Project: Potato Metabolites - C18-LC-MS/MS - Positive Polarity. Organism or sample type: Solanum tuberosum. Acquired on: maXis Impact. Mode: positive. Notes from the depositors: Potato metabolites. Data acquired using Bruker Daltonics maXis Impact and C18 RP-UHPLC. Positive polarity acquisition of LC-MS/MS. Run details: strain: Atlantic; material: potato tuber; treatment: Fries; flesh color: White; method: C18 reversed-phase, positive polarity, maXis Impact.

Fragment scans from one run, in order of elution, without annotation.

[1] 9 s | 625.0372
393.9691[5]
415.9716[3]
455.9873[3]
475.9925[5]
477.9879[6]
540.0058[16]
541.0087[5]
558.0137[5]
622.0283[100]
623.0312[37]

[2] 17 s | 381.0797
138.0915[10]
155.0178[9]
167.0184[10]
176.0883[8]
185.0362[9]
193.0975[10]
201.0127[15]
203.0518[42]
210.0341[8]
215.0826[8]
219.0302[18]
264.1349[8]
271.1185[8]
277.0435[8]
291.1280[8]
302.1396[8]
352.2178[7]
381.0776[100]

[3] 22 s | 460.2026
116.0725[7]
118.0861[100]
119.0888[11]
120.0660[4]
127.0380[5]
145.0482[6]
268.9472[20]
269.9533[3]
270.9454[3]

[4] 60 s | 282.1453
118.0649[8]
133.0743[11]
134.0597[22]
135.0301[30]
137.0730[5]
146.0612[5]
151.0885[7]
152.0565[100]
153.0556[7]
161.0690[7]
161.1085[5]
178.0945[4]
189.1001[10]
190.1077[11]
191.1170[5]
201.1018[5]
237.1237[6]
282.1475[7]

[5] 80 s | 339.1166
122.0624[23]
133.0670[24]
136.0615[100]
149.1130[20]
160.0822[19]
176.0686[18]
177.1022[22]
182.1287[18]
197.0900[20]
208.0985[19]
210.1090[18]
215.1164[18]
223.1059[22]
237.1386[18]
243.0697[20]
322.1561[19]
337.1406[18]
337.1839[22]

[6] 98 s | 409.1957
103.0583[9]
105.0703[55]
111.0452[10]
123.0582[11]
138.0775[10]
147.0890[9]
160.0760[12]
171.0875[9]
202.0419[9]
214.0935[11]
278.1070[10]
300.1352[9]
305.1194[10]
319.1654[41]
332.1543[9]
391.1454[12]
391.1827[11]
409.1954[100]

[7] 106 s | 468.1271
128.0175[40]
142.0303[28]
144.0114[37]
162.0208[38]
170.0281[25]
187.0507[30]
200.0396[43]
214.1227[27]
219.0442[31]
233.0578[42]
236.0567[80]
245.0588[48]
275.0714[29]
321.0777[100]
322.0765[24]
393.0939[31]
448.2164[28]
466.1898[25]

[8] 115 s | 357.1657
84.0808[22]
130.0733[26]
145.0291[25]
146.0834[30]
149.1083[36]
163.0458[27]
163.0872[35]
177.0316[32]
193.0949[26]
195.1125[59]
201.1049[23]
211.1060[28]
292.1239[24]
298.1657[23]
338.1629[32]
339.1584[25]
355.1749[29]
357.1645[100]

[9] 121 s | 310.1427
123.0438[19]
136.0404[23]
136.0746[20]
147.0921[18]
148.0871[100]
160.0870[48]
165.0554[23]
190.0949[18]
191.0827[16]
218.0892[16]
220.1059[33]
231.1114[17]
232.1062[16]
249.1243[19]
274.1190[27]
292.1290[35]
308.1501[17]
310.1398[35]

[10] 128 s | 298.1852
121.0779[11]
135.0918[16]
147.0932[8]
148.0982[9]
149.1066[100]
150.1114[13]
161.1048[6]
173.1056[7]
175.1214[8]
178.0863[7]
207.1422[7]
208.1551[7]
211.1408[7]
221.1287[11]
239.1393[25]
240.1392[7]
281.1501[8]
298.1871[13]

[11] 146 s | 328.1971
162.1143[26]
177.1011[11]
178.1095[20]
179.1181[50]
189.1016[12]
191.1174[100]
192.1211[15]
203.1258[11]
205.1327[16]
215.1192[19]
221.1291[28]
233.1337[23]
238.1665[19]
251.1385[27]
269.1499[25]
270.1519[11]
311.1641[14]
328.1982[28]

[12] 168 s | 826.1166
188.0707[42]
189.0730[6]
205.0965[18]
206.0990[3]
622.0292[100]
623.0282[14]
624.0368[3]

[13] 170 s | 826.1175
188.0700[46]
189.0712[6]
205.0970[25]
206.0994[3]
622.0285[100]
623.0319[17]

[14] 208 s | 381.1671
127.0407[29]
135.0887[25]
150.0797[22]
174.0848[22]
184.1035[22]
192.0651[26]
197.0920[22]
201.1026[58]
202.1036[25]
203.0824[30]
205.1354[22]
217.1011[22]
219.1113[29]
233.1282[27]
277.1216[25]
364.1474[23]
379.1808[46]
381.1652[100]

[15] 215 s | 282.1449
122.0837[23]
147.0921[39]
153.0536[28]
175.0854[19]
175.1229[20]
177.1391[38]
180.0655[30]
181.1333[23]
189.1384[100]
203.1533[38]
208.0599[32]
218.1646[21]
219.1482[20]
230.1647[41]
231.1497[89]
249.1602[55]
266.1895[20]
267.1699[45]

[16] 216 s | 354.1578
114.1055[27]
149.1046[29]
166.0843[25]
174.0888[24]
175.1151[29]
188.0758[27]
189.1039[31]
192.1013[63]
205.0928[29]
226.1286[65]
230.0875[25]
243.1339[25]
251.0974[28]
264.1253[29]
275.0929[26]
325.1728[32]
352.1831[26]
354.1578[100]

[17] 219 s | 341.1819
136.0740[8]
148.0756[11]
162.0875[6]
176.1061[17]
177.1078[7]
191.1173[6]
192.1016[15]
194.1167[44]
204.1018[40]
220.0966[6]
222.1125[100]
223.1142[10]
246.1109[9]
264.1291[9]
281.1615[30]
282.1346[22]
339.1560[14]
341.1806[14]

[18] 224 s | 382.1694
136.0611[36]
175.0862[44]
177.1035[35]
188.0601[34]
192.0618[37]
193.0967[34]
195.0739[33]
202.1074[51]
219.1122[48]
220.1181[100]
234.0628[36]
236.0881[33]
237.0898[37]
245.1281[33]
252.0741[48]
363.1567[39]
365.1611[35]
380.1809[49]

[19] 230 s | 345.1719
110.0710[100]
122.0698[14]
125.0744[12]
133.0748[12]
166.0591[14]
167.0958[12]
176.0807[14]
189.1067[17]
195.0875[14]
200.0705[18]
207.1215[13]
215.0806[11]
219.1115[12]
221.1029[24]
249.0973[25]
267.1107[12]
269.1649[13]
274.1311[12]

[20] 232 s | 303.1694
84.0809[45]
105.0695[100]
106.0672[41]
130.0983[43]
136.0759[36]
147.0552[37]
149.1079[63]
161.1027[37]
173.1077[37]
175.0882[48]
176.0954[37]
177.0983[40]
190.0963[41]
193.1292[41]
201.1044[48]
214.1079[57]
258.1326[42]
301.1851[37]

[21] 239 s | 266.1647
84.0820[4]
112.1128[22]
123.0452[100]
124.0476[10]
129.1389[5]
137.0594[5]
165.0548[10]
222.1130[35]
223.1161[5]

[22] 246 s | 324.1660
111.0431[23]
133.0739[30]
147.0937[26]
149.1100[27]
161.1060[23]
162.0526[22]
176.1030[26]
177.1051[31]
179.0803[100]
187.1210[27]
213.1579[24]
216.1027[28]
218.1151[23]
236.1150[26]
265.1208[38]
289.1299[24]
305.1569[24]
306.1415[27]

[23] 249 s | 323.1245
95.0489[33]
111.0437[100]
132.0674[21]
149.1060[27]
152.0730[18]
173.0744[21]
174.0945[21]
175.0858[23]
187.0876[27]
189.1046[26]
190.0866[25]
192.1049[19]
222.1120[27]
235.1391[20]
263.1359[28]
265.1173[22]
321.1495[28]
321.1792[33]

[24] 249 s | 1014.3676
125.0599[9]
142.0856[27]
155.0308[7]
160.0963[49]
175.0464[7]
176.0475[7]
207.0648[100]
208.0669[11]
304.1437[15]
322.1509[24]
323.1514[14]
351.1028[12]
369.1164[14]
531.1770[14]
650.2296[8]
660.1663[8]
788.7561[7]
1014.3641[22]

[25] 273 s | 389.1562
117.0382[7]
120.0799[21]
123.0401[7]
137.0839[6]
141.1026[9]
145.0287[28]
148.0779[6]
149.0607[8]
149.0956[6]
166.0876[9]
177.0550[100]
178.0569[19]
195.1489[16]
212.1778[13]
238.1588[10]
248.1276[17]
374.1612[6]
387.1675[6]

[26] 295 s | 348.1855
100.0756[3]
112.1119[7]
123.0438[100]
124.0478[9]
129.1380[4]
137.0586[6]
165.0543[18]
222.1121[81]
223.1155[8]
293.1847[26]
294.1916[4]

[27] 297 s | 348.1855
112.1103[13]
123.0444[100]
124.0479[11]
136.0733[15]
153.1031[11]
157.0922[12]
165.0534[14]
177.1014[12]
201.0974[11]
203.0813[11]
204.0831[12]
222.1119[79]
223.1152[11]
266.1282[10]
267.1779[13]
293.1893[26]
307.1320[11]
312.1318[18]

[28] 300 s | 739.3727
107.0536[17]
111.0456[18]
127.0395[19]
135.0916[24]
147.0427[32]
179.0880[23]
183.1497[17]
246.1463[29]
263.1925[23]
271.0610[100]
326.1720[26]
430.1930[19]
433.1147[34]
484.7544[22]
513.2618[17]
579.1644[17]
736.3293[75]
737.3228[40]

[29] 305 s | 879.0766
121.0273[10]
129.1021[9]
147.0425[12]
147.0764[8]
185.1665[10]
213.1601[8]
271.0592[100]
272.0623[23]
293.1034[8]
358.1758[8]
433.1123[16]
434.1102[8]
725.2098[17]
726.2081[13]
865.4780[34]
865.9774[25]
866.4783[21]
876.4695[8]

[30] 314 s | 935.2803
120.0798[13]
121.0295[33]
136.0754[13]
147.0442[30]
177.0544[62]
243.0940[16]
245.1177[12]
271.0605[55]
287.0569[31]
289.0695[100]
290.0728[18]
293.1005[42]
305.1028[11]
317.0626[22]
323.1153[45]
433.1227[14]
931.7021[12]
932.3741[15]

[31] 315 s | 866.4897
109.0958[7]
147.0432[17]
147.0807[8]
171.1735[7]
244.1299[7]
254.0858[8]
259.1134[8]
264.0988[7]
271.0557[13]
271.1417[10]
287.0501[6]
293.1103[9]
433.1301[7]
539.1659[7]
779.2360[7]
793.4352[7]
856.4332[8]
866.4860[100]

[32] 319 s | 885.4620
129.1017[6]
147.0435[9]
183.1504[4]
186.1230[4]
271.0601[100]
272.0626[13]
293.1004[7]
371.1527[4]
433.1137[19]
434.1169[4]
561.2883[4]
585.2874[3]
725.2056[12]
726.2070[6]
882.4858[9]
883.4860[10]
885.4706[14]

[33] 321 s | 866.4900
110.0697[7]
129.0984[3]
157.0574[3]
163.0440[3]
166.0946[3]
173.0567[2]
201.1031[3]
263.1019[3]
271.0638[4]
293.0974[3]
320.1666[4]
324.0670[3]
341.1388[3]
374.2089[3]
501.2455[3]
640.1517[3]
864.4646[4]
866.4879[100]

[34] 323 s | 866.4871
127.0377[6]
130.0546[6]
136.0772[7]
137.0644[7]
148.0455[7]
159.0907[8]
194.0847[7]
197.1280[7]
207.0655[7]
245.1280[7]
271.0582[10]
293.1012[8]
402.7142[6]
703.9368[7]
775.7373[7]
815.5208[6]
850.3045[9]
866.4882[100]

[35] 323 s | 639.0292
129.1012[23]
130.0498[8]
147.0766[9]
157.1332[13]
185.1276[27]
185.1674[8]
187.1067[9]
222.1127[100]
223.1136[11]
236.1276[11]
276.1705[10]
293.1862[61]
294.1887[9]
298.2123[9]
456.2487[56]
457.2446[23]
474.2592[54]
475.2619[20]

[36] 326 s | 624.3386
393.9715[4]
475.9953[5]
477.9892[5]
540.0066[17]
558.0156[5]
622.0284[100]

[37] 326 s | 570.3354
84.0834[24]
87.0994[18]
129.1015[73]
132.1019[34]
185.1634[100]
187.1080[75]
213.1620[25]
231.1719[20]
240.1367[31]
264.1578[19]
279.1148[19]
280.1649[22]
326.1716[50]
327.1670[22]
329.0970[18]
341.7004[21]
376.1620[20]
469.2318[19]

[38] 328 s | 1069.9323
110.0712[100]
120.0800[35]
130.0641[22]
159.0897[52]
160.0918[15]
175.1059[27]
183.1457[16]
324.1278[20]
349.1603[32]
377.1531[83]
378.1581[22]
420.1945[24]
448.1899[33]
563.2147[86]
564.2165[28]
1026.4032[15]
1065.6779[16]
1069.9301[96]

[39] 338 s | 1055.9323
110.0724[52]
120.0791[46]
129.0665[31]
130.0634[24]
159.0870[38]
183.1516[22]
209.0994[30]
221.1019[31]
240.0980[24]
319.1533[20]
324.1284[21]
349.1625[33]
377.1549[66]
435.1668[21]
448.1990[33]
563.2194[100]
564.2258[49]
1055.9298[56]

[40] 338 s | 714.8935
129.0637[17]
129.0994[26]
150.0992[19]
157.0960[20]
236.0995[20]
254.1620[19]
300.1209[36]
303.1438[20]
425.2447[24]
465.6987[19]
486.3073[19]
529.2790[18]
534.8248[17]
552.8303[100]
553.3286[86]
553.8309[33]
695.4368[19]
712.6232[22]

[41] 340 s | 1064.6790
127.0386[20]
145.0493[38]
159.0910[17]
163.0590[43]
221.1013[29]
249.0967[55]
253.1948[100]
254.1975[21]
271.2066[54]
325.1074[26]
397.3074[38]
415.3183[49]
416.3235[19]
435.1632[18]
577.3751[22]
739.4304[21]
901.4759[17]
1064.6781[15]

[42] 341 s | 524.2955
85.0292[3]
127.0386[5]
129.0549[5]
145.0508[3]
398.3412[100]
399.3441[31]
400.3464[5]

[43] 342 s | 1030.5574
86.1002[1]
87.0567[1]
120.0818[1]
122.0706[1]
129.1018[2]
185.1079[1]
221.1045[2]
241.0905[1]
249.0957[2]
271.0576[1]
284.1043[1]
435.1619[1]
676.2341[1]
828.8618[1]
883.9642[1]
1027.6119[1]
1028.5358[1]
1030.5579[100]

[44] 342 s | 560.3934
86.0928[5]
147.0368[4]
228.1210[4]
239.1433[4]
279.0393[4]
282.0970[4]
296.1158[6]
300.1259[4]
304.1697[4]
307.1558[4]
320.1632[3]
343.1570[4]
345.1057[3]
398.3398[6]
435.2346[6]
483.4490[4]
558.3784[26]
560.3936[100]

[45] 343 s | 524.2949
85.0311[7]
111.0442[5]
120.0852[5]
123.1207[5]
145.0508[7]
147.0623[5]
155.1224[5]
191.1492[5]
209.1506[4]
383.3262[9]
391.6982[5]
395.1676[5]
398.3406[100]
399.3423[29]
400.3509[7]
401.3652[5]
441.0280[5]
522.3063[5]

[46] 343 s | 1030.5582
120.0884[4]
127.0420[4]
133.0655[4]
163.0580[5]
166.0626[4]
168.0840[4]
175.1096[5]
206.0794[4]
242.1259[5]
271.0553[4]
394.6946[4]
435.1552[4]
776.1584[4]
942.4283[4]
1024.6450[4]
1028.2059[4]
1028.5452[8]
1030.5532[100]

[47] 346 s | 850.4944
120.0781[2]
129.0988[1]
151.1120[1]
159.0944[1]
160.0865[1]
175.1189[1]
185.1661[1]
213.1590[2]
221.0993[2]
286.1591[1]
323.1359[1]
491.1653[1]
583.7933[1]
815.6628[1]
827.4079[1]
848.4825[1]
848.9066[1]
850.4940[100]

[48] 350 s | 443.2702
85.0300[3]
129.0550[4]
398.3406[100]
399.3436[34]
400.3458[5]

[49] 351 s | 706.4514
704.4341[2]
706.4520[100]

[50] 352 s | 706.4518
129.1006[1]
150.1288[1]
175.0795[1]
359.1519[1]
588.8636[1]
674.8033[1]
704.4354[3]
706.4517[100]

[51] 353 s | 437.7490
85.0285[6]
98.0974[4]
111.0466[4]
112.0754[4]
127.0352[3]
129.0534[7]
147.0661[4]
398.3401[100]
399.3437[38]
400.3496[8]
437.7498[7]

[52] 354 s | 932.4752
126.0927[7]
127.0434[10]
169.1336[8]
207.0740[8]
230.1112[16]
231.1176[9]
271.0625[8]
298.1736[9]
300.1162[8]
489.1911[9]
541.2828[8]
585.2852[9]
690.8823[8]
706.4577[9]
752.8276[8]
852.5094[9]
925.0929[9]
932.4759[100]

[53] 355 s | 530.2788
85.0299[11]
86.0946[6]
109.0252[10]
120.0840[12]
127.0382[11]
129.0174[16]
129.0548[23]
147.0301[7]
163.0358[7]
175.0234[9]
206.0765[6]
209.1304[6]
368.2101[7]
380.3214[7]
398.3406[100]
399.3451[37]
459.7188[7]
527.3062[6]

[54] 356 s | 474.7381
83.0489[4]
97.0279[6]
98.9849[25]
111.0445[5]
127.0374[20]
145.0494[5]
152.9916[4]
209.0182[6]
227.0300[9]
228.0385[3]
243.0269[9]
398.3409[100]
399.3435[35]
400.3446[6]
472.2233[6]

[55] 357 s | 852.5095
850.4932[1]
852.5098[100]

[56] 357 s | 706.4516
706.4512[100]
706.5940[1]

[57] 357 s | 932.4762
84.0826[3]
129.1007[3]
137.0817[2]
177.0581[3]
227.0394[3]
229.0770[2]
230.1142[5]
296.2120[3]
563.7335[2]
703.4200[3]
706.4536[8]
707.4553[5]
708.4489[3]
853.5184[3]
892.4963[3]
914.4810[3]
915.4804[2]
932.4760[100]

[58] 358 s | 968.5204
111.0840[3]
136.0751[5]
138.0537[5]
159.0959[4]
168.0638[7]
169.1305[3]
186.0820[3]
204.0852[6]
205.0960[3]
230.1137[4]
293.1844[3]
317.1586[3]
502.2556[5]
778.4097[4]
919.6151[3]
965.5451[3]
966.5197[6]
968.5219[100]

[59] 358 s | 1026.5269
97.0319[3]
101.0686[2]
120.0800[4]
127.0658[2]
129.1022[2]
130.0642[2]
157.0850[2]
159.0858[4]
163.0568[3]
221.1029[2]
249.0924[2]
365.1212[2]
435.1668[3]
707.4536[3]
1013.1827[3]
1024.5103[3]
1024.5297[3]
1026.5231[100]

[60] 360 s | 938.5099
189.0757[2]
335.1317[1]
380.3331[1]
398.3389[1]
735.4829[1]
834.4889[1]
894.5188[4]
895.5184[3]
896.5189[1]
935.5491[1]
936.4904[1]
938.5106[100]
